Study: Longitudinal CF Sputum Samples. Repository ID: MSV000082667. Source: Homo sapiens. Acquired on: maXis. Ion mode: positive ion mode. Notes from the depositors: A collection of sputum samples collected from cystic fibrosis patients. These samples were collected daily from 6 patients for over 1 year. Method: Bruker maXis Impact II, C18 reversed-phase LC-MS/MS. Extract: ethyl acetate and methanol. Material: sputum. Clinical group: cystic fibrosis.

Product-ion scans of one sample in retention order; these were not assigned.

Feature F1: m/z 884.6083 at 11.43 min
m/z (Th),Intensity
129.0917,2
141.0921,2
167.0351,1
184.0719,20
185.0819,2
186.0750,2
199.1012,2
235.0670,2
283.0233,2
377.1277,2
401.2050,2
441.1651,2
447.3987,2
449.2421,2
451.2821,2
687.5875,1
757.5120,3
768.5972,2
819.5980,2
829.6129,2
881.7143,3
884.6099,100

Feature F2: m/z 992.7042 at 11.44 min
m/z (Th),Intensity
235.0893,4
249.1113,5
251.1796,5
401.0415,5
403.1957,8
540.5438,4
543.3217,4
598.3554,4
666.6326,7
724.5466,5
730.5363,4
735.5369,5
742.5605,6
751.5782,4
761.5488,6
794.6153,6
809.5773,4
811.6158,4
818.6191,4
844.6135,4
968.0142,5
992.7009,100

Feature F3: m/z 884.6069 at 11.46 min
m/z (Th),Intensity
125.0010,2
153.0588,3
184.0722,27
186.1193,3
189.0383,2
281.1000,2
283.0365,4
375.2607,2
475.3275,2
505.2072,2
525.4621,2
531.3908,2
547.5184,2
593.3245,2
634.5083,2
738.5435,2
818.6274,3
826.6732,2
881.7756,2
882.5094,3
882.7479,3
884.6052,100

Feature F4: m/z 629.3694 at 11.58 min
m/z (Th),Intensity
121.0654,6
143.1037,6
148.0859,4
181.0792,5
183.0648,6
189.1752,4
197.0778,6
251.1301,5
253.1092,4
255.1268,6
264.2484,4
276.1620,5
295.1605,5
309.1327,5
311.1159,4
313.1589,5
319.2087,6
349.1346,4
375.2507,4
491.2426,4
627.4703,6
629.3705,100

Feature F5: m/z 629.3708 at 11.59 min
m/z (Th),Intensity
81.0697,2
123.0404,6
123.1172,3
149.1288,2
163.1470,2
179.1043,2
194.0901,2
237.1097,2
294.1806,3
295.1581,2
303.1939,2
309.1375,2
309.1596,3
311.1857,3
323.1445,3
325.1594,3
425.2499,2
496.2709,2
585.5314,2
594.5164,2
627.5275,5
629.3723,100

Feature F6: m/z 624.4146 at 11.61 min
m/z (Th),Intensity
109.0988,10
139.0344,9
149.1288,8
198.0720,7
209.0791,6
237.1118,8
297.1745,6
305.1384,7
348.1696,6
365.2295,6
384.1363,11
439.1926,20
440.2040,11
495.2612,100
496.2690,38
497.2705,9
551.3248,65
552.3300,20
553.3434,9
607.3818,18
608.3892,17
622.6126,7

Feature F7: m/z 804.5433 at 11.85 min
m/z (Th),Intensity
123.0777,8
146.9806,15
147.9823,7
164.0066,11
184.0724,100
185.0734,20
206.0484,8
313.2706,9
348.3535,5
359.3400,6
387.2922,6
416.2831,12
603.5311,6
621.4923,16
622.4893,8
623.4997,8
745.4943,5
747.4870,6
749.5005,14
761.4946,6
802.5561,8
804.5544,24

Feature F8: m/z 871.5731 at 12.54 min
m/z (Th),Intensity
123.0434,9
123.1176,7
184.0720,29
185.0752,17
431.3101,8
533.2479,19
592.2650,14
593.2723,17
687.5690,11
808.5818,7
810.5895,10
811.5662,6
812.5873,8
813.5734,23
814.5754,19
815.5854,7
815.6179,9
868.6263,10
868.7202,7
869.6210,8
869.7222,9
871.5722,100

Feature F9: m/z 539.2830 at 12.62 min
m/z (Th),Intensity
109.1023,4
179.0652,5
193.0847,7
200.0382,5
207.0651,4
208.0674,4
219.0964,6
235.1280,5
237.1101,7
249.1200,5
252.2676,20
253.2682,8
264.2689,100
265.2711,27
266.2737,4
282.2822,32
283.2781,15
295.1127,7
299.3019,5
327.1445,4
369.2155,5
377.2411,5

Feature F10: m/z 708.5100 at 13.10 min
m/z (Th),Intensity
123.0422,8
184.0731,100
185.0778,17
186.0747,5
207.0414,5
313.1675,5
407.2474,5
439.1995,10
495.2677,40
496.2730,7
551.3262,79
551.4175,5
552.3309,15
555.2853,5
607.3893,66
608.3876,33
609.3866,5
610.3975,6
663.4547,59
664.4518,36
687.4337,8
706.5773,6

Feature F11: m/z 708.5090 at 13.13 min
m/z (Th),Intensity
104.1068,4
164.0849,5
184.0719,91
186.0729,5
237.1057,5
365.1572,5
439.2003,10
440.2077,3
495.2649,47
496.2705,11
551.3263,59
552.3321,31
553.3161,6
607.3932,100
608.3955,31
609.4094,8
663.4485,84
664.4583,14
665.4592,17
687.4491,14
706.5499,5
708.5057,7

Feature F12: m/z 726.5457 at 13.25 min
m/z (Th),Intensity
146.9803,20
184.0729,58
185.0768,19
186.0767,10
307.2923,11
337.2732,100
338.2812,10
339.2883,48
361.2658,10
362.2756,11
364.2596,10
542.4915,59
543.4880,26
585.5240,64
586.5248,19
587.5367,22
666.4803,69
667.4875,32
669.4752,11
685.4337,53
686.4448,17
726.5469,15

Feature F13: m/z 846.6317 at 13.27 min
m/z (Th),Intensity
111.1154,3
146.9823,6
184.0737,100
185.0745,6
661.5502,5
785.5464,7
786.5446,4
787.5677,8
788.5674,3
789.5730,6
844.6252,11
846.6302,14

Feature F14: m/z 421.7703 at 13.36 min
m/z (Th),Intensity
125.0039,17
181.0273,14
181.0476,16
184.0723,39
239.9377,14
255.0679,26
256.0012,20
311.3033,15
330.0396,13
333.1474,21
333.1612,26
335.1660,100
336.1723,41
337.1971,16
339.2108,16
353.1817,22
355.1902,58
356.1971,15
357.2361,14
364.9110,14
365.2120,16
375.2052,15

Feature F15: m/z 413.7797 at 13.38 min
m/z (Th),Intensity
95.0863,20
123.1182,12
163.0144,16
180.9573,21
213.0222,15
228.9776,21
259.9940,16
312.0253,34
319.1969,35
321.2091,23
335.1647,24
337.2044,100
339.2212,67
340.2178,14
353.1836,16
355.1905,34
356.1954,14
357.2300,68
359.1725,26
359.2473,17
362.8119,15
369.3557,13

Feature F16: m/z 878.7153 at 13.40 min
m/z (Th),Intensity
104.0600,7
184.0723,54
201.1178,7
222.1434,7
245.1334,8
601.5171,16
602.5242,8
603.5444,13
605.5582,8
607.5482,8
616.5314,8
629.5482,8
646.1104,8
731.9742,9
733.3914,8
793.4680,10
834.2086,9
875.0156,8
875.4682,13
875.6669,9
876.7240,7
878.7086,100

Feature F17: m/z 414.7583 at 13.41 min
m/z (Th),Intensity
102.0936,14
107.0453,13
163.0149,19
181.0289,20
184.0692,21
223.9593,26
252.9516,19
312.0284,20
319.1886,21
321.2224,22
331.2206,15
335.1613,29
337.2015,100
339.2178,58
340.2245,20
343.2010,18
353.1799,15
355.1960,18
357.2260,46
359.1672,13
359.2484,25
371.2267,22

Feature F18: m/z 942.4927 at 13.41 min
m/z (Th),Intensity
204.0873,11
274.0872,17
292.1051,27
366.1367,100
367.1400,24
454.1567,30
484.7514,12
520.5018,31
521.5084,10
569.2214,13
595.3224,13
604.6110,16
657.2374,89
658.2337,33
682.5741,11
731.2635,10
810.3393,11
844.5855,14
844.6260,11
845.6069,16
866.0143,11
940.4665,11

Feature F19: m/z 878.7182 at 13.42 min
m/z (Th),Intensity
136.0750,11
157.1290,12
184.0727,46
204.0851,10
361.2684,11
387.2085,11
503.5069,11
585.5316,10
586.9248,11
601.5170,21
603.5400,49
604.5380,18
605.5472,14
606.5452,12
628.5333,10
630.6223,10
756.0994,10
834.1891,10
874.6565,10
876.5104,13
876.9880,12
878.7083,100

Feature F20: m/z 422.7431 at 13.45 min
m/z (Th),Intensity
125.0017,15
163.0151,20
174.9913,19
189.0127,14
192.9923,20
211.9532,13
213.9535,20
216.9806,24
226.9501,14
228.9149,15
260.0475,15
333.1480,17
335.1649,100
337.1902,34
339.2186,75
343.1931,47
352.1175,15
353.1778,39
355.1917,48
357.2387,29
362.1822,13
408.2378,14

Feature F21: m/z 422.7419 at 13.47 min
m/z (Th),Intensity
86.0967,23
125.0049,25
184.0704,41
198.9772,21
255.0695,20
283.9618,43
287.1454,20
295.9615,26
311.1668,22
311.3134,21
312.0585,19
312.1588,21
331.2103,39
333.1497,35
335.1633,100
336.1701,58
337.1812,72
343.2077,22
348.1842,20
353.1776,39
355.1918,19
356.1943,33

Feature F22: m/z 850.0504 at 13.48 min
m/z (Th),Intensity
184.0740,44
213.1636,15
249.1577,22
366.1368,44
367.1328,15
518.2995,20
589.5135,13
603.5328,17
630.6255,13
683.3554,13
767.9114,20
785.3949,14
799.3256,12
807.9943,100
809.0125,20
839.7936,14
846.0613,14
846.4409,16
846.6218,13
847.6133,14
847.9289,13
850.0499,45

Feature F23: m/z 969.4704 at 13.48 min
m/z (Th),Intensity
366.1394,32
520.5054,23
521.5143,14
605.5502,12
630.6180,100
631.6033,14
631.6502,12
648.6258,20
711.1514,17
712.1640,11
856.4933,13
862.6933,12
905.5423,11
921.3967,12
951.0469,17
952.4439,19
954.7178,36
955.7357,22
958.9995,12
966.1107,16
966.1830,12
967.7146,13

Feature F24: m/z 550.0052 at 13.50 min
m/z (Th),Intensity
84.0801,22
115.9574,75
133.9696,25
143.1128,18
151.9807,28
264.2766,39
373.0375,18
424.9775,33
451.2938,19
459.4362,21
462.4900,19
473.2863,21
477.9068,20
483.7583,19
497.2051,21
508.9970,34
518.9880,20
525.8215,24
526.9907,100
528.2269,19
531.2316,19
536.9868,18

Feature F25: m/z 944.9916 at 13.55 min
m/z (Th),Intensity
204.0823,16
204.1023,13
213.1615,11
292.1112,11
330.0176,11
356.9109,16
366.1367,29
500.2915,12
520.5004,13
604.6055,14
606.5496,15
657.2322,33
672.8650,12
785.7878,12
804.2437,12
856.3086,12
860.0198,18
861.5688,12
886.1923,11
915.6499,18
921.9979,14
944.9916,100

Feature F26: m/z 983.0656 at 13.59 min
m/z (Th),Intensity
187.1009,6
302.9727,8
573.9374,10
593.8501,10
675.5823,7
740.0982,6
765.0701,6
787.8085,6
789.6254,7
830.2839,9
834.2579,6
848.1008,6
855.8140,7
858.7431,10
867.5309,6
880.0681,6
888.8848,6
922.0079,100
922.7991,9
923.0297,25
933.1450,6
962.6747,6

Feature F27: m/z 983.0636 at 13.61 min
m/z (Th),Intensity
120.0839,11
129.1089,9
204.0839,9
252.9701,10
425.7483,9
446.8183,9
447.9190,8
551.4827,9
729.0334,8
749.7914,10
761.4739,11
761.9394,9
791.5922,9
797.3807,9
816.6784,9
826.4445,15
849.7903,9
875.0264,12
922.0091,100
922.0975,12
922.9899,13
959.5093,10

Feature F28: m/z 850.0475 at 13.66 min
m/z (Th),Intensity
86.0948,7
185.1609,17
213.1587,5
351.2086,6
358.9232,5
401.8641,5
519.3025,5
547.6487,7
649.8452,6
663.2144,5
673.0071,6
678.5403,5
696.5044,8
718.9288,5
719.2292,6
719.2605,5
732.3733,6
761.4447,7
807.9976,100
809.0018,14
846.5180,7
850.0504,26

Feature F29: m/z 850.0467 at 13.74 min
m/z (Th),Intensity
185.1664,7
207.0346,7
251.1615,7
356.9657,6
364.3763,8
368.9780,7
381.1512,9
390.8394,7
498.8282,9
537.8539,8
567.1516,5
572.8499,6
595.9666,6
667.9052,5
715.7541,8
726.7414,7
788.7793,8
794.6931,6
808.0026,100
808.1986,6
808.9979,14
811.0181,6

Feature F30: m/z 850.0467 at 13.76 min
m/z (Th),Intensity
86.0969,7
140.0678,7
185.1651,6
327.2303,6
328.8786,6
410.9360,5
432.8389,6
496.2624,7
524.3085,5
587.2372,7
637.7504,7
638.6652,6
659.0099,6
666.7969,6
679.8017,6
691.2785,7
727.2141,5
739.2396,7
808.0062,100
808.1866,5
809.0043,39
850.0549,13

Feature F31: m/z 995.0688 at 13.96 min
m/z (Th),Intensity
239.0554,8
249.1259,8
308.1748,6
553.7753,5
610.9449,5
630.9717,6
759.4540,5
791.8832,9
794.7391,6
804.9093,7
816.1978,5
838.5452,5
887.9874,5
894.0727,6
922.0076,100
922.9902,17
923.0264,15

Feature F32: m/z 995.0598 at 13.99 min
m/z (Th),Intensity
135.0021,7
141.0140,5
265.1006,8
414.9697,5
551.3701,8
644.7042,6
645.0866,6
656.8445,5
662.6526,7
662.9960,5
703.8403,6
706.5762,5
708.9916,6
711.7274,5
717.2932,5
722.9390,5
796.9133,7
820.0068,5
853.9178,5
922.0127,100
923.0137,26
924.0038,10
